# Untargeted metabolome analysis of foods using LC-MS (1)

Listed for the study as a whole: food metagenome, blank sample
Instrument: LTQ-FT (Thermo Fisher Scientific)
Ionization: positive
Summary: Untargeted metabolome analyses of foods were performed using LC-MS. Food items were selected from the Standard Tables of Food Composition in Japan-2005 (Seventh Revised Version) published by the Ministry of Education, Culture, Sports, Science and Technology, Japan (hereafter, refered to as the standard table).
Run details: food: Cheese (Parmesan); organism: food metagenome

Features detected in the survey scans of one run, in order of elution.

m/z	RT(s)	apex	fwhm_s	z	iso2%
369.351	311	1.1e5	23	1	5
411.346	311	2.3e4	94	-	-
439.377	311	1.8e4	89	1	-
544.456	318	1.8e4	178	-	-
391.283	341	2.6e4	243	1	-
324.206	361	2.5e4	250	-	-
188.631	539	2.1e4	36	-	-
202.628	544	2.5e4	33	-	-
195.129	544	2.2e4	32	-	-
275.207	552	8.3e4	39	-	-
614.739	571	9.8e4	18	-	-
962.227	571	8.9e4	11	-	-
750.198	575	1.4e5	16	-	-
485.906	575	5.5e4	25	-	-
1120.604	578	9.1e4	23	-	-
385.901	578	6.6e4	17	-	-
621.846	578	5.5e4	21	-	-
747.081	579	1.2e5	23	-	-
540.899	579	5.6e4	17	-	-
122.547	585	6.8e4	18	-	-
455.914	588	1.4e5	42	-	-
962.245	591	1.8e5	18	-	-
241.999	591	8.6e4	62	-	-
410.950	593	2.6e5	65	-	-
391.435	596	7.8e4	32	-	-
517.714	597	1.4e5	38	-	-
757.840	597	3.9e4	18	-	-
213.018	599	6.5e5	71	1	-
281.994	599	2.8e5	62	-	-
612.643	599	1.7e5	11	-	-
561.196	599	1.5e5	29	-	-
151.035	599	1.3e5	68	-	-
297.974	599	5.4e4	12	-	-
614.862	602	1.3e5	36	1	-
185.023	602	9.9e4	63	-	-
255.943	602	8.6e4	55	-	-
448.425	602	7.8e4	47	-	-
455.416	603	2.1e5	52	-	-
1120.600	603	1.6e5	13	-	-
520.394	603	1.6e5	52	2	-
394.569	603	1.5e5	17	-	-
570.890	603	9.4e4	40	-	-
484.904	603	8.1e4	49	-	-
239.966	603	6.5e4	31	-	-
296.970	606	7.0e5	68	-	-
265.015	606	4.7e5	65	1	28
499.882	606	2.1e5	59	-	-
629.837	606	1.2e5	56	-	-
456.416	606	1.1e5	54	-	-
382.450	606	5.2e4	21	-	-
208.039	608	5.4e5	74	-	-
167.013	608	2.9e5	68	-	-
257.977	608	2.8e5	59	-	-
426.928	608	2.4e5	54	-	-
390.437	608	2.2e5	27	2	-
282.989	608	1.9e5	71	-	-
463.405	608	1.5e5	56	-	-
516.969	608	1.4e5	43	-	-
394.973	608	1.1e5	56	-	-
439.931	608	9.8e4	52	-	-
273.954	608	9.7e4	68	-	-
418.938	608	8.3e4	23	-	-
190.002	608	4.5e4	11	-	-
192.061	611	2.9e5	68	-	-
613.766	611	2.3e5	23	-	-
613.860	611	1.6e5	53	-	-
197.040	611	1.5e5	65	-	-
447.426	611	1.4e5	56	-	-
512.406	611	1.1e5	52	-	-
613.693	611	9.6e4	18	-	-
515.863	611	9.1e4	24	-	-
585.376	611	8.7e4	40	-	-
483.903	614	1.5e5	56	-	-
398.426	614	1.4e5	47	-	-
333.446	614	1.1e5	33	-	-
369.924	614	1.0e5	71	-	-
967.424	617	1.6e5	32	-	-
528.383	620	1.3e5	21	-	-
847.070	620	1.2e5	58	-	-
521.394	620	7.5e4	26	-	-
361.948	622	8.9e4	49	-	-
340.067	636	1.4e5	24	-	-
356.045	636	1.1e5	24	-	-
272.091	639	3.7e5	26	-	-
687.324	641	2.3e5	17	-	-
750.201	641	2.2e5	79	-	-
748.634	641	2.2e5	36	-	-
925.958	641	1.8e5	12	-	-
745.358	645	4.1e5	20	-	-
829.400	645	3.2e5	14	-	-
675.372	645	2.9e5	14	-	-
818.914	645	2.3e5	11	-	-
507.231	645	2.1e5	21	-	-
910.443	645	2.1e5	14	-	-
1120.587	645	1.9e5	20	-	-
561.631	645	9.1e4	17	-	-
645.852	648	8.1e5	14	-	-
737.378	648	7.7e5	20	2	-
729.888	648	6.8e5	11	2	-
653.336	648	6.5e5	14	2	-
